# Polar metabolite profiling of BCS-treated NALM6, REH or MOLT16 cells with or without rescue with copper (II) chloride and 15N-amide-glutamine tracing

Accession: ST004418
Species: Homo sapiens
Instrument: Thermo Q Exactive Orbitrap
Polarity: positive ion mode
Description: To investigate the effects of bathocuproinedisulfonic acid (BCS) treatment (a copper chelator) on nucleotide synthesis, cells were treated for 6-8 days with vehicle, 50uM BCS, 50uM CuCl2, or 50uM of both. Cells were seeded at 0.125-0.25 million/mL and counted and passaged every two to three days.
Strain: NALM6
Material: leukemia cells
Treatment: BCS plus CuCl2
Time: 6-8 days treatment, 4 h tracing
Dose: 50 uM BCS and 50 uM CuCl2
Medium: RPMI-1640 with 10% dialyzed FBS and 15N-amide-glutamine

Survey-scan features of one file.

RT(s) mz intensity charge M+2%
15 85.076 1.1e6 - -
30 130.159 2.3e6 - -
44 85.076 8.0e5 - -
54 124.087 1.8e6 1 -
55 85.076 1.8e6 - -
75 85.076 2.1e6 1 -
75 124.087 1.8e6 - -
75 98.071 7.0e5 - -
83 85.076 1.3e6 - -
94 85.076 8.2e5 - -
100 790.555 2.4e6 1 -
100 838.551 1.5e6 1 -
100 814.556 1.2e6 1 18
100 762.523 1.1e6 1 33
100 836.537 1.0e6 1 -
100 339.287 9.2e5 1 -
100 577.517 6.8e5 1 -
100 840.565 6.6e5 1 19
102 904.587 4.4e6 1 28
102 902.390 1.8e6 1 16
102 627.531 1.5e6 1 25
102 902.571 1.2e6 1 -
102 788.539 1.2e6 1 -
102 812.541 1.0e6 1 -
102 887.559 8.4e5 1 -
102 918.368 7.2e5 1 -
102 886.396 7.1e5 1 -
102 880.583 6.6e5 1 -
103 112.087 4.8e6 - -
103 137.082 4.6e6 - -
103 140.082 4.1e6 - -
103 98.071 3.5e6 - -
103 151.098 3.1e6 - -
103 101.071 2.7e6 - -
103 122.071 2.7e6 - -
103 154.098 2.4e6 - -
103 179.093 2.4e6 - -
103 124.087 2.4e6 - -
103 136.087 2.4e6 - -
103 175.098 2.1e6 - -
103 163.098 2.1e6 - -
103 149.082 2.0e6 - -
103 73.076 1.8e6 - -
103 152.082 1.6e6 - -
103 125.082 1.5e6 - -
103 166.098 1.5e6 - -
103 110.071 1.5e6 - -
103 125.071 1.3e6 - -
103 190.109 1.2e6 - -
103 138.066 1.2e6 - -
103 750.534 1.1e6 1 -
103 885.362 1.0e6 1 -
103 127.087 9.8e5 - -
103 126.066 9.0e5 - -
103 680.474 8.9e5 1 -
103 139.087 8.7e5 - -
103 663.452 8.6e5 1 -
103 869.366 8.4e5 1 -
103 148.087 8.4e5 - -
103 674.281 8.3e5 1 -
103 134.071 8.1e5 - -
103 126.103 7.9e5 - -
103 460.203 7.6e5 1 -
105 768.546 6.0e6 1 22
105 796.615 3.6e6 1 21
105 854.562 2.1e6 1 -
105 766.531 2.1e6 1 -
105 724.523 2.1e6 1 16
105 748.519 9.6e5 1 -
105 718.534 8.9e5 1 -
105 794.563 7.9e5 1 -
105 399.249 6.8e5 - -
106 760.577 6.3e7 1 13
106 786.594 3.6e7 1 -
106 732.550 2.7e7 1 27
106 758.562 2.4e7 1 -
106 810.595 2.2e7 1 -
106 808.580 2.2e7 1 -
106 782.563 2.1e7 1 -
106 784.578 1.7e7 1 -
106 768.583 7.6e6 1 -
106 391.283 7.2e6 1 -
106 746.603 6.8e6 1 12
106 832.581 6.4e6 1 -
106 806.565 6.1e6 1 -
106 718.570 5.5e6 1 -
106 834.597 5.5e6 1 -
106 794.600 5.4e6 1 -
106 766.567 4.0e6 1 -
106 780.548 3.6e6 1 -
106 746.566 3.5e6 1 15
106 792.584 3.3e6 1 -
106 830.566 3.3e6 1 -
106 84.509 3.0e6 1 -
106 149.023 3.0e6 1 -
106 744.587 3.0e6 1 -
106 756.546 2.9e6 1 -
106 856.577 2.8e6 1 -
106 836.606 2.8e6 1 -
106 772.578 2.3e6 1 -
106 716.554 2.1e6 1 -
106 384.770 1.9e6 1 -
106 858.593 1.8e6 1 -
106 744.551 1.8e6 1 -
106 774.593 1.7e6 1 -
106 87.399 1.7e6 1 -
106 720.584 1.7e6 1 10
106 385.272 1.5e6 - -
106 772.614 1.5e6 1 -
106 84.620 1.5e6 - -
106 81.394 1.4e6 - -
106 752.551 1.3e6 1 29
106 796.578 1.2e6 1 -
106 84.285 1.2e6 - -
106 86.951 1.0e6 - -
106 89.842 1.0e6 - -
106 818.601 9.8e5 1 -
106 90.066 9.2e5 - -
106 740.519 9.0e5 1 -
106 87.511 8.5e5 1 -
106 704.520 7.7e5 1 -
106 798.594 7.7e5 1 -
106 804.549 7.5e5 1 -
106 87.175 7.3e5 - -
106 754.530 7.2e5 1 -
106 792.549 7.1e5 1 -
106 84.507 7.0e5 - -
106 774.629 6.7e5 - -
108 730.535 3.0e6 1 -
108 442.036 2.5e6 1 8
108 706.533 2.4e6 1 -
108 474.008 1.6e6 1 -
108 820.616 9.1e5 1 -
108 813.678 7.0e5 - -
110 393.284 7.1e6 1 3
110 376.258 3.6e6 1 -
110 434.311 1.3e6 1 -
110 343.152 6.8e5 - -
112 239.127 1.4e6 - -
113 703.570 9.3e6 1 14
113 332.148 2.7e6 1 -
113 311.184 2.7e6 1 -
113 701.553 2.2e6 1 -
115 149.060 1.1e7 - -
115 315.121 3.3e6 1 -
115 243.182 1.1e6 2 -
115 184.074 9.2e5 - -
116 163.075 2.6e6 - -
119 524.371 1.6e6 - -
119 140.082 8.5e5 - -
119 137.082 7.6e5 - -
119 112.087 7.2e5 - -
119 122.071 7.2e5 - -
121 150.063 1.3e6 - -
122 124.087 3.1e6 - -
122 470.067 8.7e5 - -
122 522.355 7.3e5 - -
125 85.076 2.9e6 - -
125 98.071 9.0e5 - -
126 335.104 3.0e6 1 6
126 160.043 2.6e6 1 5
126 84.508 1.7e6 - -
126 496.339 1.3e6 1 -
126 264.077 7.3e5 - -
128 228.195 3.4e6 - -
128 176.071 1.4e6 1 -
132 226.180 4.6e6 1 -
132 244.190 2.3e6 - -
134 459.067 2.1e6 1 9
135 85.076 1.5e6 - -
140 157.135 7.0e5 - -
141 84.508 1.5e6 - -
144 239.148 1.7e6 1 -
146 192.160 2.8e6 1 -
149 195.123 3.3e6 - -
149 114.091 9.3e5 - -
150 124.087 3.4e6 - -
151 85.076 1.3e6 - -
153 84.508 9.5e5 - -
153 167.082 7.7e5 - -
159 521.084 8.0e6 1 8
162 151.097 1.1e6 1 -
165 298.095 7.7e5 1 67
166 124.087 1.7e6 - -
166 85.076 1.7e6 - -
166 98.071 7.7e5 - -
171 212.055 9.8e5 - -
172 144.982 3.1e6 1 37
175 155.082 9.4e5 - -
175 85.076 7.6e5 - -
178 123.055 2.4e6 1 -
178 417.019 8.4e5 1 -
184 304.298 1.1e6 1 -
186 192.087 6.5e6 1 1
190 124.087 1.3e6 - -
202 185.092 3.9e6 1 1
204 85.076 9.2e5 - -
209 170.081 2.7e6 1 -
209 232.154 1.0e6 1 -
209 478.952 8.5e5 - -
